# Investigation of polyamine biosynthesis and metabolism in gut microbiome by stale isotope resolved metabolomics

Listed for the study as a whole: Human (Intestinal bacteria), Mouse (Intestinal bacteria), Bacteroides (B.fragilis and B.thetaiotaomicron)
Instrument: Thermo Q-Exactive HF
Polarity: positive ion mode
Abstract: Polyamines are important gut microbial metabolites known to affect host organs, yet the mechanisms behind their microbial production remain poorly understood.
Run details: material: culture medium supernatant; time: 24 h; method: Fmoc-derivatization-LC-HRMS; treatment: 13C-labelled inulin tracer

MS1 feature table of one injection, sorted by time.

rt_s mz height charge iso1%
1081 159.0650 7.9e5 - -
1082 139.1116 1.5e6 - -
1082 85.0653 9.7e5 - -
1082 130.9663 1.9e6 - -
1083 87.0809 8.6e5 - -
1083 141.9585 2.1e6 - -
1083 130.1226 4.9e5 - -
1083 130.9663 1.8e6 1 4
1083 136.0214 1.7e6 - -
1083 120.0237 1.5e6 - -
1084 115.1119 1.2e6 - -
1085 149.0447 5.2e5 - -
1085 130.1543 8.6e5 - -
1085 87.0809 7.7e5 - -
1086 121.1013 9.1e5 - -
1086 85.0653 8.9e5 - -
1086 102.1280 1.8e6 - -
1086 104.0499 1.6e6 - -
1086 80.0500 1.0e6 - -
1086 81.0704 2.2e6 - -
1087 102.0916 6.4e5 - -
1087 136.0214 1.8e6 - -
1087 87.0809 7.9e5 - -
1088 130.0080 1.2e6 - -
1088 102.1280 1.5e6 - -
1089 102.0916 6.4e5 1 5
1089 91.0394 1.8e6 - -
1090 148.9768 7.6e5 - -
1090 83.0860 7.5e5 - -
1090 149.0447 6.1e5 - -
1091 121.1012 8.2e5 - -
1091 79.0548 1.8e6 - -
1091 87.0809 8.0e5 - -
1091 83.0860 6.6e5 - -
1092 80.0500 9.8e5 - -
1092 130.1543 7.8e5 - -
1092 101.0964 1.6e6 - -
1092 130.9663 1.5e6 - -
1092 148.9768 7.2e5 - -
1093 130.1541 7.5e5 - -
1093 149.0447 6.1e5 - -
1093 91.0394 1.8e6 - -
1093 130.0080 1.2e6 - -
1094 79.0548 1.8e6 - -
1094 83.0860 7.0e5 - -
1094 102.1280 1.5e6 - -
1094 88.1125 8.5e5 - -
1094 148.9768 6.0e5 - -
1095 81.0704 2.3e6 - -
1095 120.0237 1.3e6 - -
1096 136.0214 1.7e6 - -
1096 130.0080 1.3e6 - -
1096 149.0447 5.9e5 - -
1097 79.0548 1.9e6 - -
1098 129.1274 8.9e5 - -
1098 148.9768 6.6e5 - -
1098 88.0761 4.9e5 - -
1099 136.0214 1.7e6 - -
1099 91.0394 1.8e6 - -
1099 98.5124 3.0e6 - -
1099 130.9663 1.5e6 - -
1099 120.0237 1.4e6 - -
1099 143.0394 7.4e5 - -
1100 139.1116 1.4e6 - -
1100 79.0548 1.8e6 - -
1100 130.1543 8.1e5 - -
1100 102.1280 1.5e6 1 9
1101 88.1125 8.0e5 - -
1101 121.1013 8.6e5 - -
1101 106.9922 8.4e5 - -
1101 87.0445 6.5e5 - -
1102 87.0809 7.7e5 - -
1102 111.1170 5.7e5 1 15
1102 79.0548 2.0e6 - -
1102 137.1323 9.9e5 - -
1102 115.1119 1.2e6 - -
1102 149.0447 5.3e5 - -
1103 91.0394 1.8e6 - -
1103 139.1116 1.4e6 - -
1103 116.0527 1.6e6 - -
1104 101.0964 1.6e6 - -
1104 141.9585 1.1e6 1 5
1105 98.5124 2.5e6 - -
1105 136.0214 1.7e6 - -
1105 91.0394 1.8e6 - -
1105 372.1004 9.5e5 - -
1105 137.0595 6.3e5 - -
1106 135.1167 1.4e6 - -
1106 83.0861 7.1e5 - -
1106 271.2627 6.3e5 - -
1106 130.1226 5.0e5 - -
1106 183.0802 5.5e5 - -
1107 79.0548 2.0e6 - -
1107 130.0080 1.2e6 - -
1107 129.1274 8.9e5 1 13
1107 87.0809 7.9e5 - -
1107 106.9922 7.7e5 - -
1107 136.0214 1.7e6 - -
1107 113.0962 5.0e5 - -
1107 148.9768 5.7e5 - -
1108 91.0394 1.8e6 - -
1108 98.5124 1.9e6 - -
1108 135.1167 1.3e6 - -
1108 102.1280 1.4e6 - -
1108 130.1541 7.3e5 - -
1109 101.0964 1.6e6 - -
1109 141.9584 8.6e5 - -
1109 143.1429 9.6e5 - -
1109 95.0859 6.6e5 - -
1110 79.0548 2.0e6 - -
1110 98.5124 2.0e6 - -
1110 91.0394 1.8e6 - -
1110 149.0447 6.1e5 - -
1110 137.1323 1.0e6 - -
1110 141.9584 9.8e5 - -
1111 130.0080 1.2e6 - -
1111 130.9663 1.4e6 - -
1111 88.0761 4.9e5 - -
1112 115.1119 1.2e6 - -
1112 87.0809 8.5e5 - -
1112 130.9662 1.3e6 - -
1112 130.1542 5.9e5 - -
1113 121.1012 9.4e5 - -
1113 149.0447 6.0e5 - -
1113 83.0860 7.5e5 - -
1113 139.1115 1.5e6 - -
1114 101.0964 1.7e6 - -
1114 87.0445 5.7e5 - -
1115 98.5124 2.0e6 - -
1115 120.0236 1.5e6 - -
1115 148.9768 5.7e5 - -
1115 139.1115 1.4e6 - -
1115 130.9662 1.3e6 - -
1115 150.0265 9.6e5 - -
1115 143.0394 7.6e5 - -
1115 87.0809 8.4e5 - -
1116 149.9773 6.9e5 - -
1116 113.9638 2.1e6 - -
1117 130.0080 1.2e6 - -
1117 107.0857 5.0e5 - -
1117 129.1274 8.9e5 - -
1118 136.0214 1.8e6 - -
1118 148.9768 6.1e5 - -
1118 80.0500 1.1e6 - -
1118 102.0133 6.5e5 - -
1118 120.0237 1.2e6 - -
1119 139.1116 1.4e6 - -
1119 91.0394 2.0e6 - -
1119 116.0527 1.6e6 - -
1120 88.0761 5.3e5 - -
1120 298.0812 8.3e5 - -
1120 149.0447 6.1e5 - -
1120 102.0916 6.6e5 - -
1121 130.1539 7.7e5 - -
1122 136.0214 1.7e6 - -
1122 129.1274 9.1e5 - -
1122 113.9638 1.8e6 - -
1122 101.0964 1.7e6 - -
1122 130.9662 1.1e6 - -
1122 148.9768 5.0e5 - -
1122 137.1323 1.0e6 - -
1123 136.0214 1.7e6 - -
1124 102.1280 1.4e6 - -
1124 130.0080 1.2e6 - -
1124 79.0548 2.0e6 - -
1124 135.1167 1.4e6 - -
1124 106.9922 7.5e5 - -
1124 373.0968 6.0e5 - -
1124 113.9638 1.8e6 - -
1124 87.0809 8.5e5 - -
1124 83.0860 8.3e5 - -
1125 130.9663 1.0e6 - -
1125 148.9768 4.9e5 - -
1125 130.1226 4.8e5 - -
1126 127.1118 7.3e5 - -
1126 121.1012 9.5e5 - -
1126 371.1006 3.3e6 - -
1126 97.1015 7.3e5 - -
1126 137.0595 6.2e5 - -
1127 130.0080 1.2e6 - -
1127 101.0964 1.8e6 - -
1127 79.0548 2.0e6 - -
1127 91.0394 1.9e6 1 5
1127 281.0506 1.2e6 - -
1127 123.1169 5.2e5 - -
1128 149.0447 6.0e5 - -
1128 130.1542 7.4e5 - -
1128 87.0445 6.4e5 - -
1128 120.0236 1.4e6 - -
1128 102.1280 1.4e6 - -
1128 130.9662 1.2e6 1 4
1128 80.0500 1.1e6 - -
1128 130.1544 6.2e5 - -
1128 88.0761 5.4e5 - -
1129 97.0651 5.1e5 - -
1129 115.1118 1.2e6 - -
1129 150.0265 9.3e5 - -
1129 136.0214 1.8e6 - -
1129 139.1116 1.4e6 - -
1130 114.0915 2.8e6 - -
1130 153.1272 3.1e6 - -
1130 85.0653 1.1e6 - -
1132 102.1280 1.6e6 - -
1132 98.5124 1.4e6 - -
1132 120.0236 1.4e6 - -
1132 130.9662 1.1e6 - -
1132 130.1540 7.0e5 - -
1132 116.0527 1.7e6 - -
1132 91.0394 1.8e6 - -
1132 106.9922 7.2e5 - -
1133 148.9768 5.1e5 - -
1134 113.9638 1.6e6 - -
1134 130.9662 1.1e6 - -
1134 113.0962 5.7e5 - -
1134 79.0548 2.0e6 - -
1134 120.0236 1.1e6 - -
1135 150.0265 9.0e5 - -
1135 149.0447 6.3e5 - -
1135 130.0079 1.2e6 - -
1135 300.0602 9.0e5 - -
1136 91.0394 1.8e6 - -
1136 121.1012 8.3e5 - -
1136 87.0809 8.3e5 - -
1137 118.0863 5.7e5 - -
1137 108.0527 1.1e6 - -
1137 130.1542 6.8e5 - -
1138 130.0080 1.2e6 - -
1138 120.0236 1.2e6 - -
1138 130.9662 9.9e5 - -
1138 130.1548 6.4e5 - -
1138 87.0445 6.1e5 - -
1138 106.9922 7.5e5 - -
1139 149.0447 6.1e5 1 4
1139 81.0704 2.4e6 - -
1139 139.1116 1.5e6 - -
1139 299.0785 6.3e5 - -
1140 120.0237 1.1e6 - -
1140 91.0394 1.9e6 - -
1141 109.1014 5.7e5 - -
1142 79.0548 1.9e6 - -
1143 130.1548 6.7e5 - -
1143 136.0214 1.8e6 - -
1143 130.1542 7.1e5 - -
1143 102.0133 6.0e5 - -
1143 148.9768 5.2e5 - -
1143 102.1280 1.7e6 - -
1143 120.0236 1.4e6 - -
1143 149.9773 6.3e5 - -
1144 139.1115 1.4e6 - -
1144 149.0447 5.7e5 1 9
1144 91.0394 1.9e6 - -
1145 87.0809 7.6e5 - -
1146 101.0964 1.6e6 - -
1146 113.0963 5.7e5 - -
1146 106.9922 6.6e5 - -
1146 102.0916 6.5e5 - -
1147 224.0625 9.0e5 - -
1147 139.1116 1.4e6 - -
1147 98.5124 1.0e6 - -
1147 149.0447 5.7e5 - -
1147 102.1280 1.3e6 - -
1148 130.0080 1.2e6 - -
1148 121.1012 9.2e5 - -
1148 79.0548 1.9e6 - -
1148 91.0394 1.8e6 - -
1149 87.0809 8.0e5 - -
1149 139.1116 1.4e6 - -
1150 120.0237 1.3e6 - -
1150 130.9663 9.7e5 - -
1151 136.0214 1.8e6 - -
1151 148.9768 5.1e5 - -
1151 113.9638 1.2e6 - -
1151 130.1541 6.5e5 - -
1151 179.0853 6.0e5 - -
1152 130.0080 1.1e6 - -
1152 79.0548 2.0e6 - -
1152 139.1116 1.4e6 - -
1152 121.1012 8.0e5 - -
1152 127.1118 7.3e5 - -
1152 113.0963 5.8e5 - -
1152 91.0394 1.9e6 - -
1152 111.1170 6.1e5 - -
1152 149.0447 5.9e5 - -
1153 80.0500 1.0e6 - -
1153 87.0809 8.2e5 - -
1153 355.0692 6.2e5 - -
1153 79.0548 1.9e6 - -
1153 115.1119 1.2e6 - -
1153 137.1323 1.0e6 - -
1153 150.0265 9.3e5 - -
1153 129.1274 9.1e5 - -
1153 301.0579 6.0e5 1 17
1154 143.0394 7.4e5 - -
1154 130.1540 7.2e5 - -
1154 88.1125 7.1e5 - -
1155 79.0548 1.9e6 - -
1155 130.0080 1.2e6 - -
1155 130.9663 8.2e5 - -
1155 97.1015 6.5e5 - -
1155 149.0447 5.6e5 - -
1156 106.9922 7.4e5 - -
1156 136.0214 1.8e6 - -
1156 87.0809 8.8e5 - -
1156 149.9773 6.7e5 - -
1157 79.0548 2.0e6 - -
1157 120.0237 1.2e6 - -
1157 130.9662 8.7e5 - -
1159 91.0394 1.9e6 - -
1159 139.1116 1.4e6 - -
1159 130.0080 1.2e6 - -
1159 141.9584 5.0e5 - -
1160 129.1274 8.4e5 - -
1160 83.0860 7.1e5 1 9
1160 149.0447 5.5e5 - -
1160 107.0857 4.8e5 - -
1161 127.1118 7.1e5 - -
1161 130.0080 1.2e6 - -
1161 79.0548 2.0e6 - -
1161 97.1015 7.0e5 - -
1162 120.0237 1.1e6 - -
1163 83.0860 8.0e5 - -
1163 87.0809 8.7e5 - -
1163 121.1012 8.6e5 - -
1163 137.0596 6.4e5 - -
1163 149.0447 5.7e5 - -
1164 101.0964 1.6e6 - -
1164 88.1125 7.1e5 - -
1164 116.0527 1.7e6 - -
1165 102.1280 1.4e6 - -
1165 149.0447 5.6e5 - -
1165 137.1323 1.0e6 - -
1165 111.1170 5.7e5 - -
1166 139.1116 1.4e6 - -
1166 130.1540 6.3e5 - -
1166 79.0548 2.0e6 - -
1166 130.9663 9.4e5 - -
1166 130.1544 6.0e5 - -
1167 121.1012 8.6e5 - -
1168 136.0214 1.7e6 - -
1168 135.1167 1.3e6 - -
1168 130.0080 1.2e6 - -
1168 87.0809 7.3e5 - -
1169 85.0653 9.8e5 - -
1170 79.0548 1.9e6 - -
1170 88.0761 4.9e5 - -
1170 129.1274 9.3e5 1 12
1170 149.0447 5.1e5 1 9
1171 91.0394 1.8e6 - -
1171 130.1542 6.9e5 - -
1171 120.0237 1.2e6 - -
1172 149.0447 5.6e5 - -
1173 102.1280 1.4e6 - -
1173 130.9663 9.3e5 1 3
1173 79.0548 1.9e6 - -
1173 80.0500 1.0e6 - -
1173 98.5124 9.1e5 - -
1174 137.0596 6.2e5 - -
1174 136.0214 1.7e6 - -
1174 130.0080 1.3e6 - -
1174 121.1013 9.4e5 - -
1175 81.0704 2.5e6 - -
1175 79.0548 2.0e6 - -
1175 139.1116 1.5e6 - -
1175 129.1275 8.1e5 1 11
1175 149.0448 5.8e5 - -
1175 87.0809 8.5e5 - -
1176 113.9639 9.3e5 1 3
1177 91.0394 2.0e6 - -
1177 79.0548 1.8e6 - -
1177 101.0964 1.7e6 - -
1178 87.0809 8.4e5 - -
1178 102.1280 1.4e6 - -
1179 79.0548 1.8e6 - -
1179 91.0394 1.9e6 - -
1179 113.9638 9.3e5 - -
1179 118.0863 5.4e5 - -
1179 130.9663 7.7e5 - -
1181 120.0237 1.5e6 1 15
1181 130.1544 5.8e5 - -
1181 81.0704 2.5e6 - -
1181 139.1116 1.4e6 - -
1182 128.9508 1.5e6 - -
1183 79.0548 2.0e6 - -
1183 127.1118 7.5e5 - -
1183 106.9922 7.0e5 - -
1183 225.0425 6.2e5 - -
1183 109.1013 5.4e5 - -
1183 135.1167 1.5e6 - -
1184 101.0964 1.7e6 - -
1184 130.0080 1.1e6 - -
1184 129.1274 8.3e5 1 9
1184 87.0445 6.0e5 1 4
1184 137.0595 5.9e5 - -
1185 137.1323 1.1e6 - -
1185 109.1013 5.6e5 - -
1185 225.0601 6.9e5 - -
1186 130.0080 1.1e6 - -
1186 79.0548 1.9e6 - -
1186 101.0964 1.6e6 - -
1186 113.9638 9.9e5 - -
